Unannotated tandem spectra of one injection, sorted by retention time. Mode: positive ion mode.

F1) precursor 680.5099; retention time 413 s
"m/z","rel. int. %"
"383.135","24"
"439.203","63"
"440.211","17"
"495.266","100"
"496.267","19"
"551.329","91"
"552.325","15"
"607.393","93"
"608.401","20"
"663.456","42"

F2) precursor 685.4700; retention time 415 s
"m/z","rel. int. %"
"168.005","43"
"189.173","46"
"440.213","100"
"496.264","55"
"497.274","56"
"643.311","82"

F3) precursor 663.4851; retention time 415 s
"m/z","rel. int. %"
"327.081","10"
"383.145","36"
"384.147","10"
"439.208","83"
"440.208","20"
"495.270","100"
"496.272","26"
"551.332","54"
"552.337","16"
"607.393","19"

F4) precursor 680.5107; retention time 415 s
"m/z","rel. int. %"
"383.143","14"
"439.208","46"
"440.217","24"
"495.269","100"
"496.280","23"
"551.326","54"
"552.329","32"
"607.392","43"
"608.398","13"
"663.460","17"

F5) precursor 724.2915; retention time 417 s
"m/z","rel. int. %"
"495.270","2"
"551.328","2"
"667.196","2"
"683.239","12"
"684.236","4"
"685.230","6"
"685.438","100"
"686.442","29"
"703.445","2"

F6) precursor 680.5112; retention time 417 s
"m/z","rel. int. %"
"383.140","28"
"439.207","65"
"495.274","100"
"496.279","28"
"551.333","48"
"552.335","34"
"607.394","53"
"608.390","27"
"643.303","21"
"663.446","22"

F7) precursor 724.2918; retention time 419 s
"m/z","rel. int. %"
"359.053","2"
"495.275","3"
"551.335","3"
"667.207","2"
"683.233","16"
"684.240","4"
"685.237","5"
"685.440","100"
"686.441","29"
"687.439","2"

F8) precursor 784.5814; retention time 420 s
"m/z","rel. int. %"
"122.100","100"
"123.095","22"
"124.090","11"
"184.071","11"
"495.272","20"
"551.294","10"
"607.399","10"
"608.399","14"
"635.368","10"
"664.456","12"

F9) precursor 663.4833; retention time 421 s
"m/z","rel. int. %"
"327.080","23"
"383.141","41"
"439.207","84"
"440.211","21"
"495.270","100"
"496.267","67"
"551.334","100"
"552.336","48"
"607.387","42"
"608.394","22"

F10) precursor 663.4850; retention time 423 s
"m/z","rel. int. %"
"327.079","15"
"383.144","26"
"439.204","41"
"440.204","16"
"495.266","100"
"496.267","22"
"551.326","45"
"552.320","14"
"607.387","29"
"608.409","17"

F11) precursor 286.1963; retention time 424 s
"m/z","rel. int. %"
"110.067","29"
"130.068","23"
"162.060","37"
"175.066","46"
"184.083","25"
"186.059","100"
"188.075","43"
"199.102","25"
"202.081","23"
"214.089","21"

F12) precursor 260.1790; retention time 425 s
"m/z","rel. int. %"
"146.063","68"
"158.063","22"
"162.062","43"
"172.082","18"
"175.067","100"
"176.073","34"
"186.073","24"
"188.070","93"
"200.111","30"
"258.159","34"

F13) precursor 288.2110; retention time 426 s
"m/z","rel. int. %"
"146.066","19"
"159.072","14"
"162.058","13"
"171.076","12"
"175.067","100"
"176.074","17"
"186.058","76"
"188.074","21"
"190.078","13"
"286.181","100"

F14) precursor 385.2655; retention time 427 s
"m/z","rel. int. %"
"102.016","19"
"118.977","8"
"160.999","62"
"162.994","7"
"273.125","100"
"274.123","17"
"275.125","10"

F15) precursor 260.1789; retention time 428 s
"m/z","rel. int. %"
"146.065","20"
"159.068","43"
"175.070","100"
"186.064","61"
"187.101","16"
"188.075","20"
"190.095","15"
"198.097","16"
"202.088","16"
"258.143","24"

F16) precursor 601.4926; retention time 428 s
"m/z","rel. int. %"
"133.088","60"
"247.157","56"
"260.152","100"
"261.159","65"
"284.271","56"
"287.213","50"
"288.208","56"
"429.231","50"
"537.396","63"
"565.377","54"

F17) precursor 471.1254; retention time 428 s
"m/z","rel. int. %"
"90.987","7"
"172.123","18"
"173.125","7"
"311.299","8"
"361.192","8"
"401.255","8"
"462.814","9"
"468.440","7"
"469.389","100"
"471.128","9"

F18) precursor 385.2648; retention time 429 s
"m/z","rel. int. %"
"102.015","39"
"104.011","2"
"118.977","10"
"160.998","84"
"161.999","3"
"162.991","4"
"231.100","4"
"273.124","100"
"274.124","12"
"275.121","6"

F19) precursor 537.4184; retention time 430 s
"m/z","rel. int. %"
"122.103","28"
"172.120","34"
"244.149","34"
"279.167","27"
"286.194","30"
"313.268","74"
"315.240","32"
"382.940","29"
"386.253","31"
"535.409","100"

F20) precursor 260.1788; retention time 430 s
"m/z","rel. int. %"
"147.069","15"
"159.069","20"
"162.055","11"
"175.067","100"
"176.069","16"
"186.064","15"
"188.077","16"
"189.077","11"
"218.119","12"
"258.149","14"

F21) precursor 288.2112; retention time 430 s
"m/z","rel. int. %"
"146.064","19"
"147.071","18"
"158.061","16"
"175.067","50"
"176.075","17"
"184.072","13"
"186.058","92"
"188.070","24"
"202.087","28"
"286.185","100"

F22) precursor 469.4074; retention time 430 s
"m/z","rel. int. %"
"116.055","57"
"172.116","100"
"173.125","30"
"261.169","25"
"272.729","36"
"286.036","37"
"286.187","19"
"313.296","23"
"368.362","20"
"385.327","27"

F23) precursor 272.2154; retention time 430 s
"m/z","rel. int. %"
"158.060","14"
"159.071","75"
"160.078","18"
"161.088","8"
"172.078","34"
"175.059","11"
"184.077","37"
"185.083","37"
"186.092","25"
"270.189","100"

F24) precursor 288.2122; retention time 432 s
"m/z","rel. int. %"
"146.064","39"
"147.070","17"
"158.069","16"
"159.070","32"
"174.056","19"
"175.065","84"
"176.074","27"
"186.061","70"
"188.075","17"
"286.184","100"

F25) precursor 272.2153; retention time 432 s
"m/z","rel. int. %"
"159.070","65"
"160.084","9"
"161.072","14"
"172.084","70"
"184.079","67"
"185.082","48"
"186.095","36"
"200.102","13"
"211.153","10"
"270.188","100"

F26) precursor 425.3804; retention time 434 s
"m/z","rel. int. %"
"149.143","4"
"184.894","5"
"202.110","5"
"253.024","5"
"351.250","6"
"393.290","6"
"407.302","17"
"408.299","7"
"422.301","6"
"423.333","100"

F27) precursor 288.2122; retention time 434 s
"m/z","rel. int. %"
"133.054","13"
"146.065","12"
"147.073","14"
"159.075","30"
"160.079","17"
"175.066","60"
"186.061","80"
"187.060","16"
"188.074","18"
"286.183","100"

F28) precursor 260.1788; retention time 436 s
"m/z","rel. int. %"
"130.862","10"
"146.063","23"
"147.070","55"
"172.079","24"
"175.066","100"
"176.068","19"
"184.080","15"
"186.064","18"
"188.073","22"
"202.086","11"

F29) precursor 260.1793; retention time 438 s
"m/z","rel. int. %"
"146.062","15"
"147.070","29"
"159.071","34"
"172.078","18"
"175.063","100"
"176.073","8"
"180.088","12"
"186.053","21"
"188.072","31"
"189.084","17"

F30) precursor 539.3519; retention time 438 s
"m/z","rel. int. %"
"175.059","7"
"185.083","7"
"286.169","8"
"302.169","7"
"385.150","8"
"441.213","14"
"497.280","100"
"498.271","17"
"500.308","10"
"537.364","14"

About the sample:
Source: Pseudomonas aeruginosa
Acquired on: microTOF LC
Preparation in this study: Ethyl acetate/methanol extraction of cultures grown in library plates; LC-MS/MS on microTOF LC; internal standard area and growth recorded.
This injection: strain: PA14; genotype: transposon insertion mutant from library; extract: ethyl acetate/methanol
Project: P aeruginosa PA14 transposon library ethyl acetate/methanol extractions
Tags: proteomics
Repository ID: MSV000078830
